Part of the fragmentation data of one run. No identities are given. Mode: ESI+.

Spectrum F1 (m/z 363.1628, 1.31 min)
110.071 (17), 123.085 (9), 129.104 (11), 157.120 (14), 172.101 (8), 182.135 (9), 214.130 (8), 215.988 (8), 230.996 (9), 241.784 (11), 297.149 (9), 305.157 (31), 316.199 (9), 319.200 (11), 328.147 (9), 339.877 (9), 347.166 (10), 363.164 (100)

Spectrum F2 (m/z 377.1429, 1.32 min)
110.071 (12), 115.089 (8), 129.101 (16), 145.023 (8), 150.062 (12), 202.102 (11), 227.010 (11), 242.994 (8), 254.169 (8), 261.132 (17), 271.074 (17), 291.121 (10), 313.211 (8), 319.138 (65), 320.143 (16), 362.250 (8), 375.162 (10), 377.143 (100)

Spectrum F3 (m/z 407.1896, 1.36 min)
110.054 (5), 129.101 (10), 130.091 (5), 189.108 (6), 232.930 (4), 252.100 (6), 261.221 (5), 262.142 (5), 272.141 (6), 275.129 (5), 281.216 (5), 308.177 (7), 310.134 (4), 335.190 (5), 349.183 (36), 359.243 (7), 391.195 (5), 407.191 (100)

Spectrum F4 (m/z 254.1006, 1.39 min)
110.071 (24), 112.075 (16), 120.081 (13), 129.106 (8), 130.103 (8), 138.035 (10), 141.065 (11), 151.033 (8), 164.115 (8), 172.097 (100), 173.099 (11), 175.107 (8), 176.117 (13), 183.915 (9), 190.065 (8), 194.082 (14), 205.107 (10), 228.060 (9)

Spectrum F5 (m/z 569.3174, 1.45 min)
120.083 (1), 172.095 (1), 213.089 (1), 569.318 (100)

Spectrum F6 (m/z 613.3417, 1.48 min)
110.074 (2), 120.081 (2), 129.103 (2), 229.058 (2), 244.129 (2), 267.111 (2), 341.185 (3), 387.068 (2), 397.065 (2), 402.036 (2), 483.254 (2), 489.220 (2), 519.610 (2), 543.597 (2), 548.195 (2), 594.201 (2), 611.318 (2), 613.341 (100)

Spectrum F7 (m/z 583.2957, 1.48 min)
102.094 (10), 110.072 (11), 111.984 (7), 116.069 (11), 129.108 (16), 200.085 (13), 337.123 (8), 350.089 (7), 371.162 (7), 420.159 (7), 423.020 (8), 447.170 (7), 495.249 (8), 500.248 (9), 525.292 (17), 526.292 (8), 538.188 (8), 583.296 (100)

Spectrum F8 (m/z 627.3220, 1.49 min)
182.076 (4), 190.985 (4), 197.132 (4), 208.107 (4), 213.090 (4), 215.140 (4), 244.129 (5), 258.171 (4), 314.169 (5), 407.041 (3), 443.943 (4), 496.701 (4), 526.169 (4), 569.322 (10), 570.325 (4), 615.850 (4), 625.125 (5), 627.321 (100)

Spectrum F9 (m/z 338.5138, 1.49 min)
110.071 (100), 111.076 (36), 120.081 (29), 123.054 (21), 129.102 (35), 130.065 (23), 131.070 (29), 147.114 (42), 157.107 (21), 167.098 (22), 184.105 (25), 217.136 (25), 240.128 (21), 244.170 (36), 253.065 (25), 254.153 (27), 269.057 (22), 271.084 (36)

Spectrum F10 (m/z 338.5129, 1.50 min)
110.072 (100), 111.091 (23), 112.076 (21), 120.082 (31), 129.104 (49), 130.087 (56), 147.112 (28), 154.074 (23), 172.003 (19), 175.102 (21), 208.999 (25), 217.135 (19), 226.126 (23), 240.135 (51), 244.166 (57), 253.062 (24), 271.073 (30), 272.079 (22)

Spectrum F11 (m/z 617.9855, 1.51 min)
110.073 (22), 129.103 (20), 155.096 (18), 207.120 (13), 235.120 (19), 244.131 (100), 259.136 (16), 266.129 (17), 278.147 (13), 296.161 (14), 315.148 (15), 341.181 (90), 363.177 (28), 367.230 (23), 368.233 (14), 500.242 (14), 526.268 (14), 540.000 (15)

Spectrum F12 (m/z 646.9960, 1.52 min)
120.080 (42), 155.094 (32), 216.097 (37), 226.121 (33), 235.120 (46), 244.123 (35), 259.133 (59), 266.128 (37), 278.151 (34), 296.161 (34), 315.150 (39), 331.161 (100), 351.204 (33), 363.176 (35), 395.227 (39), 428.215 (93), 429.219 (44), 629.291 (31)

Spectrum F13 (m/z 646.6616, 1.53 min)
104.052 (51), 120.081 (49), 195.114 (57), 212.141 (42), 226.121 (52), 235.115 (51), 252.141 (37), 266.125 (66), 278.152 (47), 296.159 (45), 314.135 (72), 323.174 (37), 331.161 (58), 363.174 (73), 391.168 (39), 419.717 (44), 428.215 (100), 573.314 (42)

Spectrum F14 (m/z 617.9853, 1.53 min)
104.053 (14), 130.049 (12), 147.077 (17), 196.114 (11), 235.119 (20), 244.129 (100), 249.095 (11), 252.136 (14), 259.134 (14), 266.123 (28), 278.148 (15), 296.161 (17), 339.199 (11), 341.182 (71), 342.183 (27), 349.224 (14), 363.180 (24), 420.224 (12)

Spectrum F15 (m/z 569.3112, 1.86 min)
86.030 (11), 101.072 (17), 120.082 (11), 152.065 (11), 179.118 (12), 186.142 (12), 195.110 (12), 244.091 (12), 278.959 (11), 293.704 (12), 300.984 (13), 338.141 (11), 429.428 (12), 479.249 (12), 534.147 (12), 547.299 (11), 567.307 (13), 569.311 (100)

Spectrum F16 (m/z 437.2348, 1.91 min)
152.053 (8), 186.118 (8), 202.133 (11), 227.126 (10), 241.079 (9), 254.083 (10), 259.133 (9), 267.174 (8), 276.171 (8), 286.093 (13), 299.153 (8), 308.305 (8), 355.194 (8), 366.815 (8), 389.240 (8), 393.479 (8), 401.180 (8), 437.235 (100)

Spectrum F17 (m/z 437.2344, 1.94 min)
110.069 (12), 128.070 (8), 149.099 (8), 168.180 (8), 172.098 (10), 183.222 (9), 195.980 (10), 211.145 (15), 243.030 (8), 264.950 (8), 269.114 (8), 281.071 (8), 285.824 (8), 347.959 (8), 351.059 (8), 357.971 (9), 410.210 (8), 437.235 (100)

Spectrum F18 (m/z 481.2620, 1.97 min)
71.064 (10), 82.951 (8), 204.063 (9), 221.837 (9), 252.972 (9), 255.120 (9), 269.111 (8), 279.112 (9), 287.119 (8), 307.213 (8), 310.172 (11), 335.012 (11), 367.100 (8), 380.889 (9), 392.207 (8), 392.332 (9), 407.228 (9), 481.263 (100)

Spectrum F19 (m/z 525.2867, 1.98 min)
101.062 (8), 110.076 (8), 120.080 (12), 129.102 (14), 163.001 (8), 172.099 (9), 194.093 (8), 211.145 (8), 220.864 (8), 221.103 (8), 228.963 (8), 243.139 (10), 287.043 (9), 329.038 (8), 332.167 (8), 346.153 (8), 429.223 (8), 525.287 (100)

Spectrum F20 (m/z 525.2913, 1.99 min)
127.980 (9), 129.064 (8), 136.090 (10), 142.993 (10), 172.094 (12), 173.132 (9), 179.083 (8), 209.096 (9), 252.100 (9), 278.077 (8), 296.280 (8), 317.960 (10), 331.134 (8), 376.838 (8), 381.887 (8), 419.730 (8), 463.023 (8), 525.289 (100)

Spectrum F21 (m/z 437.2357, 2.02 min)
129.100 (12), 160.088 (10), 162.998 (10), 202.091 (11), 205.068 (10), 212.091 (11), 215.057 (10), 235.122 (10), 236.783 (10), 244.023 (12), 247.129 (10), 249.111 (12), 333.228 (11), 340.048 (12), 345.146 (10), 391.211 (10), 408.264 (12), 437.235 (100)

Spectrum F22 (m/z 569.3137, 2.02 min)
129.100 (19), 130.082 (14), 172.097 (14), 187.128 (16), 226.111 (14), 240.971 (13), 254.850 (13), 308.096 (13), 309.112 (13), 358.074 (14), 374.171 (13), 387.658 (16), 388.225 (13), 394.170 (13), 434.051 (15), 445.237 (17), 510.586 (15), 569.314 (100)

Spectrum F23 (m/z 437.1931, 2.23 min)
164.928 (19), 182.080 (10), 188.127 (10), 189.036 (15), 203.025 (11), 208.129 (11), 229.034 (11), 251.116 (10), 268.115 (10), 273.116 (10), 281.109 (10), 282.143 (10), 285.075 (10), 303.118 (13), 305.304 (10), 327.131 (10), 428.194 (10), 437.192 (100)

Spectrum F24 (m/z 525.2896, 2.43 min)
128.960 (13), 162.996 (7), 172.097 (8), 185.089 (7), 243.986 (7), 257.134 (8), 280.872 (7), 293.186 (7), 324.158 (9), 326.919 (7), 367.764 (8), 384.849 (8), 387.305 (7), 388.864 (7), 401.799 (7), 499.383 (7), 523.269 (8), 525.288 (100)

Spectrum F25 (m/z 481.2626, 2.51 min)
121.027 (8), 130.087 (10), 172.100 (16), 173.100 (10), 189.064 (8), 189.094 (8), 199.079 (9), 255.050 (10), 281.955 (8), 293.197 (10), 309.266 (9), 310.280 (11), 344.229 (10), 376.865 (8), 430.657 (8), 463.258 (8), 479.264 (9), 481.262 (100)

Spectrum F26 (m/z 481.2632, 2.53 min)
141.128 (8), 158.963 (7), 163.077 (8), 172.098 (15), 197.009 (6), 199.079 (6), 199.099 (7), 211.145 (7), 214.044 (13), 311.199 (7), 323.196 (8), 333.258 (7), 343.216 (7), 362.178 (7), 421.217 (9), 433.173 (7), 463.708 (7), 481.259 (100)

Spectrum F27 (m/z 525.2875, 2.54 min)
107.967 (7), 110.073 (8), 164.971 (6), 172.098 (11), 174.031 (6), 193.111 (7), 212.155 (6), 240.086 (6), 243.096 (6), 254.101 (6), 312.332 (6), 319.215 (6), 327.916 (7), 334.856 (8), 335.249 (11), 357.161 (7), 395.185 (7), 525.287 (100)

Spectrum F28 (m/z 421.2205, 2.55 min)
111.083 (11), 147.115 (9), 155.075 (9), 184.889 (9), 277.100 (12), 279.192 (10), 281.179 (10), 309.801 (10), 319.142 (9), 319.224 (10), 321.169 (10), 325.211 (10), 329.245 (9), 347.230 (10), 353.358 (10), 357.153 (10), 363.157 (14), 421.221 (100)

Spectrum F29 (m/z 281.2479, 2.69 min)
95.084 (15), 105.076 (8), 115.073 (8), 123.034 (11), 129.068 (9), 149.024 (100), 150.026 (33), 151.152 (8), 154.119 (8), 158.072 (9), 165.127 (9), 177.171 (8), 186.124 (9), 190.868 (8), 211.105 (9), 227.136 (8), 235.140 (8), 263.243 (8)

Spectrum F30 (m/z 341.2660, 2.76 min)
57.925 (9), 108.904 (8), 109.101 (12), 123.083 (11), 135.083 (9), 135.117 (9), 137.133 (9), 139.109 (12), 153.163 (9), 155.080 (10), 155.149 (10), 169.110 (13), 191.182 (12), 225.136 (9), 258.065 (11), 283.236 (12), 339.242 (10), 341.267 (100)

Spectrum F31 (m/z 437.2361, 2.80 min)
133.104 (9), 167.864 (9), 168.978 (9), 171.112 (8), 242.291 (7), 251.028 (9), 267.110 (9), 269.089 (8), 325.236 (8), 375.821 (8), 377.816 (8), 390.300 (9), 392.294 (11), 430.340 (9), 435.222 (8), 435.311 (14), 435.485 (7), 437.236 (100)

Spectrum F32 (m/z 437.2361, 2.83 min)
148.040 (6), 168.122 (6), 171.139 (5), 172.067 (6), 209.186 (6), 210.026 (6), 211.198 (6), 215.171 (6), 272.320 (5), 333.127 (8), 334.289 (6), 376.268 (5), 391.259 (7), 391.299 (8), 422.427 (6), 435.229 (6), 435.300 (5), 437.236 (100)

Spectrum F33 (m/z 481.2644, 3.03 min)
121.073 (8), 172.097 (15), 177.052 (7), 184.888 (11), 186.075 (8), 259.162 (9), 321.209 (8), 325.182 (7), 352.331 (7), 355.281 (8), 400.315 (7), 421.364 (7), 423.354 (8), 439.351 (8), 447.106 (8), 468.218 (7), 478.037 (8), 481.260 (100)

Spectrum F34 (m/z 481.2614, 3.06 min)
107.969 (6), 153.064 (7), 162.908 (7), 172.093 (11), 184.884 (10), 193.117 (9), 203.096 (9), 231.032 (7), 240.083 (7), 249.089 (7), 259.236 (7), 261.127 (6), 285.166 (8), 303.303 (6), 311.907 (6), 372.790 (9), 479.268 (7), 481.263 (100)

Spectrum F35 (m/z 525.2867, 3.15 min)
172.093 (7), 184.888 (30), 220.903 (7), 252.277 (7), 252.876 (15), 254.102 (6), 255.098 (7), 313.235 (6), 320.863 (8), 321.158 (7), 326.050 (6), 357.246 (6), 366.788 (7), 383.886 (8), 400.807 (6), 411.056 (7), 481.903 (8), 525.290 (100)

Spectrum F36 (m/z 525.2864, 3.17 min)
120.990 (9), 184.889 (32), 225.106 (8), 252.881 (8), 254.875 (9), 270.885 (7), 282.012 (7), 301.213 (12), 302.224 (7), 355.262 (10), 386.758 (9), 399.301 (7), 400.804 (10), 408.770 (8), 441.794 (7), 520.497 (7), 523.604 (11), 525.287 (100)

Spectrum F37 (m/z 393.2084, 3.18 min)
111.060 (7), 144.972 (7), 167.043 (12), 177.054 (9), 177.123 (7), 189.003 (8), 196.075 (7), 228.179 (7), 234.157 (7), 254.108 (8), 276.088 (8), 345.835 (7), 346.811 (12), 391.215 (8), 391.276 (16), 391.318 (7), 391.353 (7), 393.210 (100)

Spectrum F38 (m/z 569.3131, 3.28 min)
175.215 (8), 179.078 (9), 184.884 (15), 186.882 (6), 219.905 (6), 226.953 (11), 252.877 (6), 267.880 (6), 274.944 (12), 284.812 (6), 308.229 (6), 325.186 (6), 363.325 (6), 365.389 (6), 366.941 (6), 371.260 (6), 552.525 (8), 569.315 (100)

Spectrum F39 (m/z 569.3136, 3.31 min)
142.969 (7), 158.963 (10), 184.887 (24), 185.067 (7), 226.950 (16), 242.841 (7), 254.159 (7), 261.150 (9), 285.303 (7), 286.826 (8), 305.853 (7), 316.873 (7), 342.796 (7), 347.778 (7), 382.132 (7), 472.771 (8), 555.192 (8), 569.317 (100)

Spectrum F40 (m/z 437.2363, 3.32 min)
126.894 (6), 158.893 (6), 172.097 (11), 183.093 (6), 184.889 (20), 185.885 (7), 212.088 (6), 213.108 (7), 240.083 (7), 252.874 (8), 331.182 (6), 332.184 (6), 340.797 (6), 359.214 (7), 362.840 (6), 413.203 (6), 435.226 (6), 437.236 (100)

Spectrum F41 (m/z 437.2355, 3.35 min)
61.954 (5), 132.044 (5), 163.034 (6), 184.894 (13), 185.896 (6), 186.911 (5), 196.037 (6), 231.102 (5), 232.151 (5), 252.874 (8), 256.112 (5), 289.053 (7), 293.123 (5), 346.213 (6), 351.940 (7), 357.822 (5), 390.242 (5), 437.238 (100)

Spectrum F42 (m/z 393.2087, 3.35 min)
116.986 (16), 128.965 (9), 134.103 (11), 156.980 (9), 158.080 (15), 168.891 (10), 173.005 (9), 179.039 (9), 184.890 (15), 185.874 (10), 187.058 (9), 195.062 (9), 214.070 (10), 252.028 (13), 308.212 (10), 346.789 (9), 391.283 (17), 393.208 (100)

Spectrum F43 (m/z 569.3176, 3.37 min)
144.903 (10), 149.989 (8), 158.961 (8), 173.107 (8), 184.890 (20), 187.093 (9), 226.951 (17), 262.881 (8), 264.818 (8), 269.125 (8), 283.086 (10), 311.311 (9), 338.109 (9), 342.782 (11), 348.790 (8), 352.052 (8), 364.201 (8), 569.315 (100)

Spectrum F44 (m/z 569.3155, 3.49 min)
107.965 (8), 130.094 (9), 170.107 (11), 212.097 (8), 241.929 (10), 263.855 (10), 284.848 (8), 329.091 (12), 351.209 (9), 352.163 (9), 430.237 (8), 444.341 (8), 466.658 (10), 473.161 (10), 499.682 (9), 516.790 (9), 517.120 (8), 569.315 (100)

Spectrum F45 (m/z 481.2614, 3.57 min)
172.098 (10), 180.876 (8), 196.989 (8), 232.063 (8), 258.043 (6), 270.813 (7), 292.973 (7), 299.057 (6), 310.799 (6), 323.049 (8), 330.133 (8), 346.716 (7), 348.851 (7), 355.903 (7), 374.677 (10), 442.227 (7), 478.915 (6), 481.266 (100)

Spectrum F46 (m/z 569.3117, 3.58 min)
172.098 (9), 176.911 (10), 195.066 (11), 212.097 (9), 226.955 (14), 240.083 (9), 256.834 (10), 259.130 (11), 283.269 (11), 343.201 (9), 366.210 (8), 368.901 (9), 369.776 (10), 429.829 (9), 458.765 (9), 522.858 (12), 553.012 (9), 569.315 (100)

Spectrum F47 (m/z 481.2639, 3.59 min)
70.027 (9), 95.024 (7), 156.122 (7), 164.117 (7), 164.920 (9), 170.151 (10), 172.096 (14), 183.912 (9), 195.061 (8), 212.088 (7), 239.145 (10), 240.087 (7), 254.098 (11), 288.918 (8), 310.099 (8), 457.208 (10), 457.727 (9), 481.263 (100)

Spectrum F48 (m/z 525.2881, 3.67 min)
136.078 (12), 172.096 (21), 173.099 (11), 175.095 (9), 181.955 (10), 184.888 (12), 185.888 (9), 226.124 (14), 276.829 (11), 324.806 (11), 348.781 (10), 348.907 (10), 396.122 (10), 397.195 (11), 397.845 (12), 405.174 (11), 523.274 (17), 525.292 (100)

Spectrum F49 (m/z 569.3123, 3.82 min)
116.072 (11), 142.053 (10), 150.984 (11), 210.923 (10), 226.125 (10), 226.953 (10), 241.024 (11), 249.114 (10), 267.013 (12), 271.917 (11), 283.136 (12), 399.838 (11), 406.832 (11), 420.126 (10), 439.727 (10), 458.893 (10), 537.289 (11), 569.316 (100)

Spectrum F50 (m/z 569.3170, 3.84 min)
88.001 (19), 90.978 (12), 148.038 (12), 172.096 (12), 180.109 (14), 238.024 (12), 272.941 (12), 303.945 (14), 350.178 (13), 376.106 (13), 377.082 (13), 408.928 (14), 421.178 (13), 433.691 (13), 453.370 (14), 479.207 (12), 490.751 (14), 569.317 (100)

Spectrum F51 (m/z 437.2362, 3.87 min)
130.090 (10), 151.984 (10), 160.965 (10), 172.099 (9), 174.989 (12), 214.975 (9), 217.140 (10), 241.098 (9), 275.112 (10), 284.224 (10), 285.080 (8), 297.865 (9), 304.020 (8), 325.111 (10), 368.790 (9), 399.289 (8), 425.689 (19), 437.236 (100)

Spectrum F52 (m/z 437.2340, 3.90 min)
145.061 (9), 174.905 (9), 245.161 (9), 246.860 (9), 264.838 (9), 270.137 (9), 289.360 (10), 290.176 (9), 306.173 (13), 310.025 (11), 333.327 (10), 335.814 (9), 371.766 (11), 371.858 (9), 374.735 (9), 392.203 (9), 432.884 (9), 437.239 (100)

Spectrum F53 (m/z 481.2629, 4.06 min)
110.071 (9), 158.080 (8), 172.099 (13), 183.147 (8), 186.109 (12), 209.091 (12), 213.126 (8), 245.040 (8), 246.865 (9), 264.873 (8), 281.072 (9), 297.066 (10), 306.960 (8), 338.866 (9), 359.001 (11), 385.379 (8), 404.722 (10), 481.259 (100)

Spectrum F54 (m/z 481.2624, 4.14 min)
129.008 (9), 203.106 (10), 212.140 (9), 214.917 (10), 218.952 (8), 221.110 (9), 229.157 (8), 235.131 (10), 246.857 (10), 271.069 (20), 332.319 (10), 363.193 (8), 363.416 (9), 373.224 (9), 376.804 (9), 419.128 (8), 437.766 (9), 481.261 (100)

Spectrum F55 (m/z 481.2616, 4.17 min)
110.070 (12), 120.084 (8), 129.102 (12), 156.074 (8), 173.122 (12), 187.104 (9), 192.907 (9), 231.122 (10), 232.109 (9), 246.862 (10), 248.862 (12), 314.159 (8), 315.059 (8), 349.850 (8), 362.212 (8), 401.254 (8), 443.159 (9), 481.261 (100)

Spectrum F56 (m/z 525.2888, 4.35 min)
79.906 (11), 110.070 (22), 125.906 (12), 130.089 (14), 137.080 (14), 199.107 (16), 202.898 (11), 224.945 (11), 232.931 (19), 250.937 (11), 264.178 (12), 266.128 (11), 321.195 (13), 416.236 (11), 435.386 (11), 465.251 (12), 518.378 (12), 525.289 (100)

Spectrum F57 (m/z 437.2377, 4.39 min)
110.071 (19), 120.084 (22), 129.064 (21), 129.101 (28), 155.116 (15), 166.061 (18), 173.127 (20), 174.002 (14), 190.096 (22), 209.091 (22), 214.916 (16), 226.159 (18), 244.164 (16), 281.075 (19), 307.270 (15), 321.162 (15), 409.173 (18), 437.237 (100)

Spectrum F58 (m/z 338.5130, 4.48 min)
110.071 (100), 129.101 (37), 139.091 (25), 147.113 (19), 155.091 (22), 161.108 (21), 208.995 (38), 221.147 (22), 239.043 (21), 244.167 (28), 245.169 (29), 254.149 (20), 266.158 (24), 269.053 (30), 271.073 (55), 280.163 (22), 287.070 (27), 299.093 (20)

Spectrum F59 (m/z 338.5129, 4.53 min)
110.072 (100), 120.082 (32), 129.101 (54), 130.088 (27), 140.125 (17), 147.113 (24), 154.000 (18), 201.126 (17), 217.136 (20), 226.157 (17), 232.849 (16), 240.128 (20), 244.165 (32), 253.064 (15), 254.163 (16), 271.075 (53), 287.069 (16), 313.182 (22)

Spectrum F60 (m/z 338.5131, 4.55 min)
110.071 (100), 120.082 (32), 129.102 (26), 130.086 (13), 141.999 (13), 147.112 (14), 153.098 (15), 167.120 (14), 177.109 (13), 184.108 (14), 225.064 (14), 227.013 (21), 242.872 (13), 244.165 (34), 248.153 (17), 249.133 (13), 253.064 (25), 316.063 (14)

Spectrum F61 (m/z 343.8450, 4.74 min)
110.072 (100), 120.085 (18), 128.106 (20), 129.103 (28), 130.066 (15), 130.101 (17), 147.113 (30), 151.093 (16), 181.105 (18), 206.099 (19), 218.090 (15), 222.125 (18), 235.129 (17), 242.133 (16), 244.166 (23), 250.133 (17), 341.188 (15), 342.196 (17)

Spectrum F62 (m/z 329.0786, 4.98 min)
140.107 (14), 159.093 (14), 172.862 (79), 187.955 (20), 190.871 (100), 200.866 (15), 202.870 (16), 206.885 (19), 208.883 (52), 213.902 (15), 226.894 (47), 236.877 (18), 246.863 (17), 254.889 (25), 273.863 (15), 281.090 (16), 282.883 (31), 285.084 (17)

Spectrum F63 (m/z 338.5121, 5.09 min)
110.073 (14), 129.101 (15), 130.088 (17), 155.097 (13), 200.866 (13), 209.003 (27), 210.129 (13), 227.006 (13), 231.119 (16), 253.065 (40), 266.160 (13), 269.058 (17), 271.074 (100), 272.076 (15), 273.137 (13), 287.070 (15), 297.048 (14), 315.062 (15)

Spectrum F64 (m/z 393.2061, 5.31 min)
104.098 (13), 126.060 (14), 130.086 (20), 169.004 (15), 203.095 (13), 221.065 (13), 267.076 (13), 269.109 (13), 285.090 (27), 302.810 (14), 305.769 (13), 311.070 (17), 311.167 (19), 327.163 (31), 329.174 (21), 330.178 (20), 348.191 (13), 393.209 (100)

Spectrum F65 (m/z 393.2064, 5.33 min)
110.071 (6), 129.102 (5), 136.077 (4), 136.928 (4), 149.024 (6), 174.004 (5), 212.024 (4), 244.170 (6), 261.136 (4), 266.875 (5), 267.080 (7), 283.097 (5), 309.155 (7), 310.980 (4), 311.072 (11), 311.168 (6), 329.176 (12), 393.208 (100)

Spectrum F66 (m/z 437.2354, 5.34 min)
110.071 (15), 129.097 (9), 136.077 (8), 141.014 (9), 181.060 (9), 188.067 (9), 207.956 (10), 240.082 (10), 245.182 (11), 260.969 (8), 273.094 (9), 303.115 (11), 310.356 (9), 344.382 (8), 354.837 (8), 356.187 (8), 391.175 (8), 437.233 (100)

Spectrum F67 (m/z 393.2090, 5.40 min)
107.049 (9), 128.998 (9), 129.101 (12), 129.125 (9), 137.077 (9), 144.002 (9), 211.142 (10), 248.179 (9), 264.119 (9), 283.052 (11), 287.129 (11), 309.151 (16), 311.170 (9), 329.080 (10), 329.172 (18), 346.670 (11), 389.216 (9), 393.206 (100)

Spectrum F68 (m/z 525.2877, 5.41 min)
79.900 (1), 129.102 (1), 148.069 (1), 159.083 (1), 172.101 (1), 244.163 (1), 244.203 (1), 305.106 (1), 306.127 (1), 370.881 (1), 374.784 (1), 380.303 (1), 433.831 (1), 442.837 (1), 480.264 (1), 489.548 (1), 505.782 (1), 525.288 (100)

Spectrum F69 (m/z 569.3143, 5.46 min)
112.086 (4), 129.104 (12), 157.130 (5), 159.089 (4), 171.020 (4), 215.144 (4), 314.659 (4), 339.158 (6), 368.782 (4), 398.221 (4), 403.818 (4), 422.046 (4), 457.222 (4), 461.442 (4), 479.872 (5), 498.233 (4), 509.706 (5), 569.314 (100)

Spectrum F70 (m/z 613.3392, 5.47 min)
100.077 (6), 102.061 (6), 112.086 (6), 147.081 (9), 155.095 (9), 172.098 (7), 197.126 (5), 200.135 (5), 276.006 (7), 282.126 (5), 390.186 (6), 406.831 (6), 416.097 (5), 426.144 (6), 462.741 (5), 503.063 (5), 564.088 (7), 613.339 (100)

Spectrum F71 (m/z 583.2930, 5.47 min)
129.100 (12), 162.051 (8), 244.163 (13), 324.150 (9), 360.138 (9), 366.823 (9), 371.712 (8), 399.869 (8), 431.412 (10), 434.324 (8), 477.254 (8), 487.172 (8), 498.961 (8), 500.185 (8), 501.045 (9), 513.027 (9), 525.290 (8), 583.293 (100)

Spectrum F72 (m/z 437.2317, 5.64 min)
110.073 (26), 111.996 (14), 138.078 (15), 170.093 (18), 179.083 (14), 197.045 (16), 208.106 (19), 213.131 (24), 224.104 (16), 240.091 (21), 251.894 (15), 276.997 (14), 300.160 (14), 322.179 (15), 323.243 (15), 353.221 (16), 394.216 (15), 437.233 (100)

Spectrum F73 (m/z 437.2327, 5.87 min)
115.088 (7), 137.086 (7), 146.130 (7), 167.089 (8), 172.098 (11), 174.928 (9), 178.870 (7), 185.936 (7), 191.088 (8), 193.123 (9), 229.065 (8), 235.128 (7), 255.075 (11), 271.162 (8), 303.219 (8), 370.891 (9), 386.733 (8), 437.233 (100)

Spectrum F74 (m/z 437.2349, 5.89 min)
85.109 (11), 116.075 (10), 158.102 (12), 166.063 (10), 172.099 (19), 194.115 (10), 222.130 (11), 225.028 (12), 225.094 (10), 226.154 (11), 233.093 (11), 282.159 (10), 310.077 (10), 346.149 (10), 356.874 (11), 364.974 (10), 420.764 (11), 437.237 (100)

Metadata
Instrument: maXis
Study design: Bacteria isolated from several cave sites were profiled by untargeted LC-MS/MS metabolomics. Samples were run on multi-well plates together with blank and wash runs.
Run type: blank
Dataset: Cave Bacteria Metabolic Profiling
